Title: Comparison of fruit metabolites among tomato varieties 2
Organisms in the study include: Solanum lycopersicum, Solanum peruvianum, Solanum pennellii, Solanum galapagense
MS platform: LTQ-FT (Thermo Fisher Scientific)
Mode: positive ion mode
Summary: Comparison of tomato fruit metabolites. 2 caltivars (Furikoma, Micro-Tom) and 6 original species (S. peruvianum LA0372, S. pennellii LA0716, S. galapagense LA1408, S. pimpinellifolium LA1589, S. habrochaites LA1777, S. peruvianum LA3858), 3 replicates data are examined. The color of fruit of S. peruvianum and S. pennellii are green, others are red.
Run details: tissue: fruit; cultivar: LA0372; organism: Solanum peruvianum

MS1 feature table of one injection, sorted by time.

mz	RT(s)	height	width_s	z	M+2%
611.289	1214	1.8e4	58	-	-
933.269	1216	6.4e4	17	1	-
771.215	1218	5.4e4	7	-	-
381.036	1220	1.9e4	24	-	-
1118.728	1220	1.8e4	39	-	-
610.215	1220	1.1e4	45	-	-
560.763	1222	4.5e4	7	-	-
142.098	1223	6.5e4	13	-	-
818.917	1223	1.3e4	24	-	-
309.998	1223	9.7e3	11	-	-
553.773	1225	3.6e4	6	-	-
548.763	1225	2.9e4	11	2	-
473.196	1225	2.1e4	7	-	-
1080.560	1225	2.0e4	9	-	-
490.229	1225	1.9e4	7	-	-
622.347	1225	1.6e4	7	-	-
1123.679	1225	1.1e4	16	-	-
379.039	1227	5.2e4	20	-	-
540.783	1227	2.1e4	9	-	-
539.748	1227	1.6e4	13	-	-
382.030	1227	1.0e4	16	-	-
540.613	1229	4.4e4	96	3	-
295.101	1229	1.5e4	11	-	-
810.899	1231	2.1e4	44	-	-
381.036	1231	1.8e4	28	-	-
828.441	1233	3.3e4	7	-	-
195.088	1233	1.4e4	18	-	-
504.334	1234	5.6e4	7	-	-
619.210	1234	4.1e4	18	-	-
933.271	1236	5.0e4	15	-	-
373.144	1236	3.0e4	7	-	-
506.204	1238	3.6e4	9	-	-
1495.781	1238	1.5e4	9	-	-
325.114	1238	1.4e4	11	-	-
490.354	1240	5.2e4	5	-	-
295.103	1240	2.1e4	15	-	-
308.001	1241	9.2e3	14	-	-
377.042	1243	4.6e4	26	-	-
462.191	1243	2.8e4	17	-	-
143.118	1243	1.1e4	41	-	-
451.124	1245	5.6e4	8	-	-
810.886	1245	9.9e3	10	-	-
469.355	1247	2.3e4	19	-	-
195.088	1247	1.3e4	15	-	-
224.186	1247	1.0e4	14	-	-
266.233	1249	3.8e4	42	-	-
559.385	1249	1.4e4	8	-	-
380.028	1249	1.4e4	37	-	-
1123.678	1249	1.3e4	15	-	-
379.039	1251	4.7e4	15	-	-
557.369	1251	1.1e4	17	-	-
619.211	1255	4.5e4	14	-	-
249.206	1255	3.5e4	149	-	-
295.103	1255	2.8e4	14	-	-
828.445	1257	6.8e4	7	-	-
325.114	1257	2.3e4	9	-	-
457.149	1259	2.8e4	11	-	-
473.203	1262	5.4e4	7	-	-
841.355	1264	6.4e4	7	-	-
532.254	1264	1.9e4	8	-	-
933.269	1266	4.5e4	12	-	-
595.156	1266	3.5e4	6	-	-
346.129	1268	5.1e4	10	-	-
891.496	1268	3.2e4	8	-	-
1347.646	1268	2.8e4	8	-	-
343.103	1268	2.1e4	12	-	-
294.264	1268	1.4e4	16	-	-
143.118	1274	1.3e4	22	-	-
252.087	1276	5.4e4	11	-	-
1118.725	1276	2.3e4	38	1	-
541.374	1276	1.3e4	11	-	-
1123.679	1276	1.2e4	11	-	-
810.936	1276	1.1e4	11	-	-
379.039	1278	4.5e4	15	-	-
469.354	1278	2.3e4	27	-	-
1092.523	1278	2.0e4	22	1	-
198.185	1278	1.6e4	22	-	-
571.348	1278	9.8e3	36	-	-
1349.661	1281	5.4e4	9	-	-
1195.585	1281	1.7e4	11	-	-
391.284	1281	1.1e4	28	-	-
252.217	1281	1.0e4	26	-	-
610.214	1281	8.5e3	21	-	-
1329.637	1285	5.5e4	11	1	-
1194.558	1285	4.0e4	15	2	-
541.282	1285	1.4e4	34	-	-
1329.574	1285	1.3e4	9	-	-
557.358	1285	6.9e3	20	-	-
1213.587	1287	4.0e4	13	-	-
249.206	1287	3.2e4	26	-	-
505.127	1287	2.6e4	14	-	-
1048.534	1287	2.4e4	20	-	-
873.487	1287	2.3e4	11	-	-
1102.702	1287	2.1e4	46	-	-
818.414	1287	1.5e4	26	2	-
524.770	1287	1.4e4	13	-	-
933.267	1289	2.5e4	23	-	-
592.385	1292	1.5e4	15	-	-
947.284	1292	1.5e4	15	-	-
609.270	1294	5.3e4	49	-	-
380.028	1294	1.4e4	47	-	-
377.042	1296	5.0e4	17	-	-
1122.534	1296	3.0e4	22	2	-
414.195	1296	1.8e4	24	-	-
195.088	1296	1.2e4	38	-	-
195.101	1298	6.6e4	8	-	-
1123.678	1298	1.3e4	15	-	-
308.001	1298	1.1e4	17	-	-
236.114	1298	1.1e4	26	-	-
1101.699	1300	3.2e4	48	-	-
469.354	1300	1.9e4	19	-	-
381.036	1300	1.6e4	19	-	-
559.385	1302	2.3e4	48	-	-
611.288	1302	1.8e4	48	-	-
236.184	1304	5.1e4	30	-	-
199.029	1304	7.0e3	12	-	-
1093.028	1306	4.9e4	7	-	-
1114.035	1306	4.8e4	9	-	-
378.040	1306	2.1e4	12	-	-
555.353	1306	1.4e4	22	-	-
376.046	1308	9.1e3	16	-	-
378.046	1308	8.8e3	7	-	-
782.163	1311	5.3e4	9	-	-
967.156	1311	3.7e4	7	-	-
609.300	1311	1.4e4	32	-	-
967.681	1313	4.6e4	11	-	-
762.972	1313	3.1e4	11	-	-
215.849	1313	2.6e4	18	-	-
953.255	1313	1.5e4	9	-	-
762.910	1313	1.2e4	11	-	-
924.903	1315	5.3e4	9	-	-
1270.569	1315	4.7e4	9	-	-
953.651	1315	3.7e4	9	-	-
953.924	1315	3.5e4	9	-	-
359.749	1315	3.5e4	11	-	-
1270.897	1315	2.7e4	9	-	-
967.407	1315	2.5e4	9	-	-
739.923	1317	4.6e4	7	-	-
748.347	1317	3.8e4	11	-	-
539.608	1317	3.6e4	12	-	-
269.809	1317	2.8e4	19	-	-
381.036	1331	1.7e4	69	-	-
1034.606	1333	4.4e4	7	1	-
540.311	1333	4.2e4	9	-	-
377.038	1333	1.4e4	18	-	-
378.048	1333	8.5e3	20	-	-
619.212	1335	6.4e4	7	-	-
417.358	1335	3.1e4	9	-	-
505.136	1336	3.9e4	7	-	-
457.150	1336	2.6e4	9	-	-
377.042	1342	4.9e4	29	-	-
517.127	1342	4.0e4	8	-	-
810.899	1342	1.7e4	22	-	-
435.129	1344	4.9e4	8	-	-
559.385	1344	1.9e4	44	-	-
450.227	1348	4.9e4	6	-	-
553.338	1348	1.4e4	33	-	-
541.374	1350	2.1e4	29	-	-
469.355	1350	1.9e4	25	-	-
1102.702	1354	2.4e4	47	1	-
523.363	1354	1.1e4	40	-	-
619.209	1354	1.1e4	12	-	-
587.343	1354	6.7e3	12	-	-
810.397	1356	2.1e4	45	1	-
818.914	1356	1.2e4	30	-	-
1101.659	1356	7.1e3	23	-	-
469.354	1358	2.4e4	31	-	-
1118.726	1358	2.3e4	45	-	-
521.347	1358	9.4e3	30	-	-
810.438	1358	6.5e3	26	-	-
1014.492	1360	4.9e4	6	-	-
543.389	1360	1.4e4	22	-	-
1110.863	1360	1.3e4	21	3	-
557.369	1362	2.0e4	54	-	-
773.194	1362	1.9e4	12	-	-
575.380	1362	1.4e4	42	-	-
207.159	1362	1.0e4	26	-	-
555.353	1364	1.7e4	52	-	-
573.364	1364	1.6e4	49	-	-
1069.506	1364	1.6e4	8	2	-
703.428	1364	8.5e3	31	-	-
571.348	1366	1.6e4	45	-	-
491.147	1366	1.1e4	10	-	-
379.039	1368	5.6e4	52	-	-
1119.728	1368	1.8e4	33	-	-
1123.679	1368	1.5e4	24	-	-
810.936	1368	9.4e3	36	-	-
540.603	1368	9.2e3	35	-	-
308.001	1371	1.1e4	26	-	-
611.288	1373	2.1e4	60	-	-
541.281	1373	1.9e4	74	-	-
539.358	1373	1.3e4	40	-	-
589.359	1373	1.1e4	22	-	-
474.234	1375	2.8e4	7	-	-
376.042	1375	2.2e4	13	-	-
457.213	1375	1.9e4	9	-	-
380.028	1375	1.7e4	56	-	-
457.156	1378	3.6e4	9	-	-
810.899	1378	2.2e4	33	-	-
606.386	1380	1.2e4	11	-	-
